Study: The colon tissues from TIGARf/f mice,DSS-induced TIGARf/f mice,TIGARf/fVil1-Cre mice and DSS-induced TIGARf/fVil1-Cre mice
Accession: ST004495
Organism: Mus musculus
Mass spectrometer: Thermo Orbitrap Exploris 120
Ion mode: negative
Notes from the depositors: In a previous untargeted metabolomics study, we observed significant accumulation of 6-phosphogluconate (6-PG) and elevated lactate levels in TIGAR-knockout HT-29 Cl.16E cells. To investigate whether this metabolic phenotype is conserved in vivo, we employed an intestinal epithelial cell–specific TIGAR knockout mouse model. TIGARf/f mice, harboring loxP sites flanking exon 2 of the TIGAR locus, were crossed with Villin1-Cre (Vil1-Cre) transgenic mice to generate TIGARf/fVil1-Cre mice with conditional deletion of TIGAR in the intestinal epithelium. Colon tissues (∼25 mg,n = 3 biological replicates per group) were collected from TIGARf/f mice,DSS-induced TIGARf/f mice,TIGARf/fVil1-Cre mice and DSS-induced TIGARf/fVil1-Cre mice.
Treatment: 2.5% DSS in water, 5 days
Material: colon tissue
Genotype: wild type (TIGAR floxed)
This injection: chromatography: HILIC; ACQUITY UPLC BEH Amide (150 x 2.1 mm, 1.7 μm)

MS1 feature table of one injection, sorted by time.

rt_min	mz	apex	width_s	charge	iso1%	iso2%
2.10	389.269	1.5e5	6	-	-	-
2.11	215.165	2.5e5	5	-	-	-
2.11	189.067	9.4e5	3	1	11	-
2.11	262.971	2.4e5	4	-	-	-
2.11	561.313	1.5e5	4	1	31	-
2.12	75.009	4.6e5	5	-	-	-
2.12	159.064	2.0e5	10	-	-	-
2.12	99.009	6.8e5	3	-	-	-
2.12	111.009	4.9e5	3	-	-	-
2.12	183.007	4.4e5	4	-	-	-
2.12	298.024	2.0e5	3	-	-	-
2.12	155.061	1.6e5	13	-	-	-
2.12	149.034	1.2e5	3	-	-	-
2.13	263.968	3.8e5	3	-	-	-
2.13	175.018	2.3e5	6	-	-	-
2.13	231.064	1.6e5	5	-	-	-
2.14	85.004	1.1e6	3	-	-	-
2.14	117.019	1.5e5	4	-	-	-
2.14	185.004	1.3e5	5	-	-	-
2.14	149.061	5.7e5	5	-	-	-
2.15	119.947	3.6e5	5	-	-	-
2.15	279.029	6.9e5	6	1	11	-
2.15	171.103	3.5e5	6	-	-	-
2.15	161.036	2.4e5	9	-	-	-
2.15	455.316	1.9e5	6	-	-	-
2.16	171.885	5.6e5	46	-	-	-
2.16	289.931	1.9e5	10	-	-	-
2.16	303.883	1.3e5	8	-	-	-
2.16	221.082	4.7e5	5	-	-	-
2.16	201.979	3.4e5	9	-	-	-
2.16	81.953	1.4e5	7	-	-	-
2.16	374.908	1.3e5	12	-	-	-
2.17	144.045	8.2e5	15	-	-	-
2.17	173.882	2.1e5	33	-	-	-
2.18	85.004	1.1e6	2	-	-	-
2.18	262.941	1.1e6	6	-	-	-
2.18	301.887	2.3e5	8	-	-	-
2.18	199.988	2.2e5	73	-	-	-
2.18	693.391	1.9e5	5	1	33	-
2.18	120.975	6.4e5	7	-	-	-
2.19	203.087	2.9e5	13	-	-	-
2.19	120.973	2.8e5	9	-	-	-
2.19	112.017	1.7e5	1	-	-	-
2.19	89.966	3.6e5	7	-	-	-
2.20	283.914	2.4e5	9	-	-	-
2.20	177.935	1.9e5	8	-	-	-
2.20	280.940	1.5e5	9	-	-	-
2.20	253.985	5.6e5	4	-	-	-
2.20	277.965	2.9e5	7	-	-	-
2.20	432.896	1.7e5	7	-	-	-
2.20	605.339	1.6e5	5	-	-	-
2.20	289.957	1.5e5	5	-	-	-
2.20	176.008	1.3e5	3	-	-	-
2.21	253.032	2.1e5	4	-	-	-
2.21	361.967	1.4e5	3	-	-	-
2.21	287.980	4.2e5	4	-	-	-
2.21	226.961	3.2e5	5	-	-	-
2.21	112.017	2.8e5	1	-	-	-
2.21	152.911	1.5e5	28	-	-	-
2.21	125.892	1.3e5	31	-	-	-
2.22	286.982	4.7e5	5	-	-	-
2.22	227.959	2.6e5	4	-	-	-
2.22	351.012	2.3e5	4	-	-	-
2.22	288.977	1.7e5	4	-	-	-
2.22	199.902	1.5e5	14	-	-	-
2.22	193.023	1.1e6	5	1	8	-
2.22	195.998	8.0e5	5	-	-	-
2.22	168.979	2.1e5	5	-	-	-
2.22	157.087	1.9e5	5	-	-	-
2.22	228.956	1.4e5	4	-	-	-
2.22	266.916	3.4e5	11	-	-	-
2.22	112.017	3.1e5	2	-	-	-
2.22	308.964	2.4e5	5	-	-	-
2.22	270.964	1.7e5	4	-	-	-
2.22	292.976	1.4e5	4	-	-	-
2.23	247.892	9.0e5	22	-	-	-
2.23	119.982	4.0e5	3	-	-	-
2.23	309.962	3.6e5	5	-	-	-
2.23	197.906	3.2e5	18	-	-	-
2.23	249.892	2.9e5	12	-	-	-
2.23	192.856	2.2e5	40	-	-	-
2.24	288.996	2.0e5	77	-	-	-
2.27	353.233	2.1e5	4	-	-	-
2.27	332.059	1.7e5	3	-	-	-
2.27	335.223	1.3e5	4	-	-	-
2.27	119.947	4.5e5	4	-	-	-
2.28	356.103	3.7e5	5	-	-	-
2.28	737.417	1.3e5	5	-	-	-
2.28	231.064	2.7e5	7	-	-	-
2.29	304.094	7.8e5	31	-	-	-
2.30	649.365	2.1e5	4	-	-	-
2.30	149.061	6.5e5	8	-	-	-
2.30	129.056	5.9e5	12	-	-	-
2.31	389.269	1.7e5	8	-	-	-
2.31	305.097	1.3e5	32	-	-	-
2.32	191.984	3.6e5	92	-	-	-
2.33	747.518	1.7e5	4	1	54	-
2.35	157.971	4.8e5	11	-	-	-
2.36	221.082	3.8e5	4	-	-	-
2.36	184.981	2.7e5	11	-	-	-
2.37	593.130	9.0e5	4	1	36	9
2.37	298.024	3.0e5	3	-	-	-
2.38	100.004	7.1e5	11	-	-	-
2.38	324.179	1.8e5	6	-	-	-
2.38	264.158	1.5e5	7	-	-	-
2.38	693.391	1.6e5	4	1	32	-
2.39	414.213	2.6e5	9	-	-	-
2.39	277.060	1.4e5	6	-	-	-
2.40	436.195	3.3e5	5	-	-	-
2.40	195.933	1.6e5	20	-	-	-
2.40	315.197	8.8e5	9	1	22	-
2.40	233.118	1.7e5	5	-	-	-
2.40	433.221	8.0e5	9	1	28	-
2.40	121.944	1.7e5	18	-	-	-
2.40	515.224	1.5e5	5	-	-	-
2.41	912.576	1.6e5	11	-	-	-
2.42	237.950	3.1e5	18	-	-	-
2.42	204.053	1.3e5	7	-	-	-
2.43	240.925	2.5e5	46	-	-	-
2.43	239.946	1.3e5	19	-	-	-
2.43	195.855	8.1e5	28	-	-	-
2.44	222.952	4.9e5	39	-	-	-
2.45	236.977	2.3e5	90	-	-	-
2.45	224.871	1.6e5	24	-	-	-
2.45	199.850	5.8e5	29	1	13	-
2.45	455.316	3.0e5	5	1	38	-
2.45	457.333	2.0e5	4	1	38	-
2.47	204.000	2.0e5	17	-	-	-
2.48	238.948	1.9e5	18	-	-	-
2.48	97.041	1.5e5	3	-	-	-
2.48	167.979	1.5e5	4	-	-	-
2.48	222.874	1.7e5	26	-	-	-
2.49	79.957	2.6e5	2	-	-	-
2.49	251.971	1.5e5	7	-	-	-
2.49	411.014	1.3e5	5	-	-	-
2.49	278.990	9.5e5	5	-	-	-
2.49	146.863	1.8e5	42	-	-	-
2.50	291.981	4.0e5	6	-	-	-
2.50	268.044	3.5e5	3	-	-	-
2.50	201.848	2.8e5	21	-	-	-
2.50	290.026	1.3e5	4	-	-	-
2.50	169.878	2.3e5	46	-	-	-
2.51	197.852	1.0e6	29	-	-	-
2.51	215.995	8.1e5	7	-	-	-
2.51	161.914	1.3e5	7	-	-	-
2.51	297.998	3.4e5	6	-	-	-
2.51	231.978	2.9e5	82	-	-	-
2.51	310.952	1.3e5	7	-	-	-
2.52	168.836	1.1e6	22	-	-	-
2.52	265.069	2.7e5	5	-	-	-
2.52	212.023	1.5e5	6	-	-	-
2.52	309.954	1.5e5	7	-	-	-
2.52	134.895	9.6e5	4	-	-	-
2.52	124.007	3.4e5	6	-	-	-
2.52	281.034	2.8e5	5	-	-	-
2.52	276.016	2.3e5	7	-	-	-
2.52	399.979	1.7e5	5	-	-	-
2.52	176.826	1.6e5	15	-	-	-
2.52	135.895	1.4e5	3	-	-	-
2.53	153.982	1.1e6	7	-	-	-
2.53	888.576	6.0e5	10	-	-	-
2.53	136.892	3.4e5	4	-	-	-
2.53	316.979	2.9e5	30	-	-	-
2.53	972.592	1.4e5	5	-	-	-
2.53	469.029	1.4e5	4	-	-	-
2.53	381.009	6.0e5	6	-	-	-
2.53	174.829	4.4e5	23	-	-	-
2.53	79.957	3.6e5	5	-	-	-
2.53	195.012	1.7e5	6	-	-	-
2.53	303.025	1.5e5	5	-	-	-
2.53	154.947	1.4e5	3	-	-	-
2.53	363.037	1.4e5	4	-	-	-
2.53	380.000	1.4e5	5	-	-	-
2.53	435.947	1.3e5	5	-	-	-
2.54	890.590	5.7e5	9	1	47	-
2.54	287.051	5.1e5	4	1	12	-
2.54	463.012	3.2e5	5	1	25	-
2.54	369.054	2.1e5	4	-	-	-
2.54	545.015	1.5e5	4	-	-	-
2.54	86.025	4.7e5	4	-	-	-
2.54	120.032	4.1e5	74	-	-	-
2.54	387.026	3.5e5	5	-	-	-
2.54	893.611	3.1e5	12	-	-	-
2.54	317.976	2.8e5	63	-	-	-
2.54	283.029	2.6e5	26	-	-	-
2.54	276.936	2.1e5	14	-	-	-
2.54	481.983	1.5e5	6	-	-	-
2.54	974.608	1.3e5	5	1	53	-
2.55	80.965	6.6e5	8	-	-	-
2.55	223.020	5.4e5	6	-	-	-
2.55	852.613	3.3e5	10	1	56	-
2.55	271.940	3.1e5	24	-	-	-
2.55	393.962	2.7e5	66	1	30	-
2.55	949.599	1.8e5	5	-	-	-
2.55	140.986	1.4e5	2	-	-	-
2.55	398.982	2.4e5	6	-	-	-
2.55	480.985	2.0e5	5	-	-	-
2.55	278.933	1.4e5	6	-	-	-
2.56	392.964	1.9e5	17	-	-	-
2.56	892.606	5.7e5	14	-	-	-
2.56	889.579	3.3e5	11	-	-	-
2.56	950.609	2.0e5	18	-	-	-
2.56	300.009	1.3e5	3	-	-	-
2.57	167.878	2.9e5	31	-	-	-
2.57	894.619	1.7e5	17	-	-	-
2.57	948.593	2.9e5	13	-	-	-
2.57	93.021	2.5e5	82	-	-	-
2.57	210.935	1.4e5	28	-	-	-
2.58	847.560	5.1e5	9	-	-	-
2.58	849.576	3.4e5	12	-	-	-
2.58	850.597	2.3e5	12	-	-	-
2.58	174.969	3.1e5	98	-	-	-
2.58	169.834	1.3e5	11	-	-	-
2.59	79.957	2.4e5	16	-	-	-
2.60	409.110	1.6e5	12	-	-	-
2.61	445.114	2.3e5	5	1	30	-
2.61	869.563	3.1e5	14	-	-	-
2.62	150.023	6.9e5	4	-	-	-
2.62	187.134	2.3e5	4	-	-	-
2.62	842.539	1.5e5	15	-	-	-
2.62	174.056	1.5e5	18	-	-	-
2.62	86.025	5.5e5	14	-	-	-
2.62	867.548	5.0e5	8	1	57	-
2.62	946.579	4.1e5	10	1	61	-
2.62	862.560	2.1e5	8	-	-	-
2.62	257.139	1.4e5	35	-	-	-
2.63	840.532	2.4e5	5	-	-	-
2.63	177.034	1.8e5	4	-	-	-
2.64	851.596	3.0e5	18	-	-	-
2.64	848.566	2.5e5	11	-	-	-
2.65	171.056	5.8e5	30	1	13	-
2.65	871.578	2.7e5	16	1	57	-
2.65	870.568	1.8e5	14	-	-	-
2.65	455.316	1.8e5	5	-	-	-
2.65	234.077	1.5e5	10	-	-	-
2.65	869.610	6.3e5	19	-	-	-
2.65	826.598	2.7e5	17	-	-	-
2.65	196.980	1.4e5	44	-	-	-
2.66	89.024	6.4e5	10	-	-	-
2.66	238.948	2.1e5	48	-	-	-
2.66	93.398	2.3e5	15	-	-	-
2.67	242.966	1.1e6	68	-	-	-
2.67	190.087	2.5e5	7	-	-	-
2.67	1004.581	1.2e5	16	-	-	-
2.67	843.549	1.1e6	15	-	-	-
2.67	172.040	2.7e5	29	-	-	-
2.67	266.741	1.6e5	5	-	-	-
2.67	926.557	1.5e5	15	-	-	-
2.67	916.607	1.4e5	6	-	-	-
2.67	898.534	1.4e5	9	-	-	-
2.67	169.850	1.2e5	4	-	-	-
2.68	216.781	8.9e5	4	-	-	-
2.68	922.579	7.4e5	16	-	-	-
2.68	262.827	3.2e5	3	-	-	-
2.68	213.826	2.6e5	5	-	-	-
2.68	239.805	2.4e5	4	-	-	-
2.68	176.817	2.3e5	4	-	-	-
2.68	163.896	1.9e5	3	-	-	-
2.68	180.813	1.8e5	4	-	-	-
2.68	264.726	1.7e5	2	-	-	-
2.68	268.740	1.7e5	4	-	-	-
2.68	235.809	1.6e5	3	-	-	-
2.68	287.750	1.5e5	3	-	-	-
2.68	214.783	9.7e5	4	-	-	-
2.68	823.561	8.7e5	15	1	52	-
2.68	258.733	5.8e5	3	-	-	-
2.68	838.560	5.5e5	15	1	56	-
2.68	241.802	4.4e5	4	-	-	-
2.68	165.894	2.1e5	3	-	-	-
2.68	222.765	2.0e5	3	-	-	-
2.68	224.763	1.7e5	3	-	-	-
2.68	146.046	1.7e5	47	-	-	-
2.68	211.827	1.7e5	4	-	-	-
2.68	215.825	1.4e5	5	-	-	-
2.68	236.807	1.4e5	3	-	-	-
2.69	260.730	5.9e5	3	-	-	-
2.69	212.786	4.9e5	4	-	-	-
2.69	218.778	4.5e5	4	-	-	-
2.69	178.815	4.0e5	4	-	-	-
2.69	262.728	3.9e5	3	-	-	-
2.69	243.800	3.5e5	4	-	-	-
2.69	789.507	2.6e5	20	-	-	-
2.69	260.830	2.6e5	3	-	-	-
2.69	870.615	2.5e5	19	-	-	-
2.69	256.735	2.0e5	3	-	-	-
2.69	807.519	1.6e5	16	-	-	-
2.69	245.798	1.5e5	4	-	-	-
2.69	304.681	1.3e5	2	-	-	-
2.69	827.557	1.3e5	9	-	-	-
2.69	844.554	6.2e5	16	-	-	-
2.69	923.583	4.0e5	16	-	-	-
2.69	172.088	1.4e5	14	-	-	-
2.70	113.024	1.0e6	4	-	-	-
2.70	925.549	1.9e5	15	-	-	-
2.70	220.776	1.5e5	4	-	-	-
2.71	89.024	1.0e6	3	-	-	-
2.71	115.040	2.9e5	7	-	-	-
2.71	210.008	6.1e5	3	-	-	-
2.71	928.526	1.3e5	13	-	-	-
2.72	184.062	2.5e5	4	-	-	-
2.72	293.034	1.6e5	6	-	-	-
2.72	263.044	2.2e5	3	-	-	-
2.72	91.055	1.4e5	7	-	-	-
2.73	217.048	3.6e5	7	-	-	-
2.73	71.014	8.6e5	5	-	-	-
2.74	845.563	5.7e5	14	1	46	-
2.74	112.986	5.3e5	9	-	-	-
2.74	825.577	4.5e5	16	-	-	-
2.74	924.593	3.6e5	14	1	39	-
2.74	141.067	2.3e5	12	-	-	-
2.74	239.946	1.4e5	42	-	-	-
2.74	240.925	3.0e5	42	-	-	-
2.75	238.969	2.7e5	72	-	-	-
2.75	216.992	1.2e5	24	-	-	-
2.75	445.114	1.8e5	4	-	-	-
2.76	71.014	1.0e6	2	-	-	-
2.76	844.603	6.5e5	15	-	-	-
2.77	843.594	1.1e6	14	-	-	-
2.77	228.161	2.6e5	5	-	-	-
2.77	247.072	1.4e5	35	-	-	-
2.78	241.973	1.5e5	45	-	-	-
2.78	772.528	3.7e5	13	-	-	-
2.78	845.610	2.5e5	14	-	-	-
2.78	812.544	2.4e5	12	-	-	-
2.78	765.507	1.6e5	22	-	-	-
2.79	202.062	2.5e5	5	-	-	-
2.79	242.920	1.3e5	43	-	-	-
2.79	498.355	3.4e5	42	-	-	-
2.80	770.513	2.1e5	8	-	-	-
2.80	226.953	1.7e5	64	-	-	-
2.80	813.547	1.3e5	10	-	-	-
2.80	470.323	2.1e5	29	-	-	-
2.80	99.009	1.3e5	21	-	-	-
2.81	814.560	1.0e6	13	-	-	-
2.81	244.965	7.7e5	66	-	-	-
2.81	790.512	1.9e5	12	-	-	-
2.81	269.139	1.8e5	36	-	-	-
2.82	819.594	3.6e5	14	-	-	-
2.82	112.999	2.6e5	1	-	-	-
2.82	243.968	2.2e5	52	-	-	-
2.82	898.579	5.2e5	13	-	-	-
2.83	799.561	6.2e5	12	1	48	-
2.83	177.040	5.8e5	20	-	-	-
2.83	112.986	5.0e5	8	-	-	-
2.83	131.035	9.3e5	18	-	-	-
2.83	819.549	8.3e5	13	1	54	27
2.83	156.103	2.0e5	9	-	-	-
2.83	827.602	1.7e5	16	-	-	-
2.83	200.093	1.3e5	11	-	-	-
2.83	815.563	5.0e5	12	-	-	-
2.83	899.583	2.7e5	12	-	-	-
2.83	90.731	1.6e5	12	-	-	-
2.84	746.513	9.7e5	12	-	-	-
2.84	86.033	1.5e5	16	-	-	-
2.84	818.537	3.0e5	18	-	-	-
2.84	802.558	1.6e5	13	1	64	-
2.84	896.565	1.4e5	13	1	48	-
2.85	900.591	1.7e5	11	-	-	-
2.86	901.552	1.5e5	13	1	62	-
2.87	170.046	5.6e5	3	-	-	-
2.87	791.564	3.2e5	12	-	-	-
2.87	268.098	1.9e5	7	-	-	-
2.87	912.577	1.4e5	3	-	-	-
2.87	112.999	8.9e5	6	-	-	-
2.87	98.025	1.9e5	5	-	-	-
2.88	213.017	6.5e5	18	-	-	-
2.88	114.028	1.8e5	18	-	-	-
2.88	791.519	1.5e5	10	-	-	-
2.88	217.017	1.3e5	4	-	-	-
2.89	790.562	5.4e5	12	-	-	-
2.89	723.516	2.8e5	12	-	-	-
2.90	149.046	5.7e5	18	-	-	-
2.90	788.545	3.3e5	6	1	42	-
2.90	175.953	2.5e5	18	-	-	-
2.91	218.999	1.5e5	42	-	-	-
2.91	215.014	2.4e5	18	-	-	-
2.91	156.991	2.1e5	77	-	-	-
2.92	483.091	1.9e5	3	-	-	-
2.92	792.573	1.7e5	12	-	-	-
2.92	237.950	3.1e5	45	-	-	-
2.92	101.024	3.0e5	22	-	-	-
2.92	218.049	1.5e5	6	-	-	-
2.93	824.581	3.4e5	4	-	-	-
2.93	514.274	1.9e5	5	-	-	-
2.93	773.533	1.9e5	14	1	72	-
2.93	822.565	1.3e5	12	-	-	-
2.93	206.939	7.2e5	19	-	-	-
2.93	227.950	6.5e5	63	-	-	-
2.93	184.010	6.5e5	90	-	-	-
2.93	119.947	4.8e5	8	-	-	-
2.93	748.527	4.2e5	14	1	46	-
2.93	208.936	4.1e5	11	-	-	-
2.93	266.915	3.4e5	8	-	-	-
2.93	179.964	2.2e5	57	-	-	-
2.93	801.575	1.7e5	12	-	-	-
2.93	162.949	1.6e5	5	-	-	-
2.93	797.545	1.5e5	14	-	-	-
2.93	184.928	1.3e5	8	-	-	-
2.94	225.951	1.0e6	72	-	-	-
2.94	788.522	2.5e5	2	-	-	-
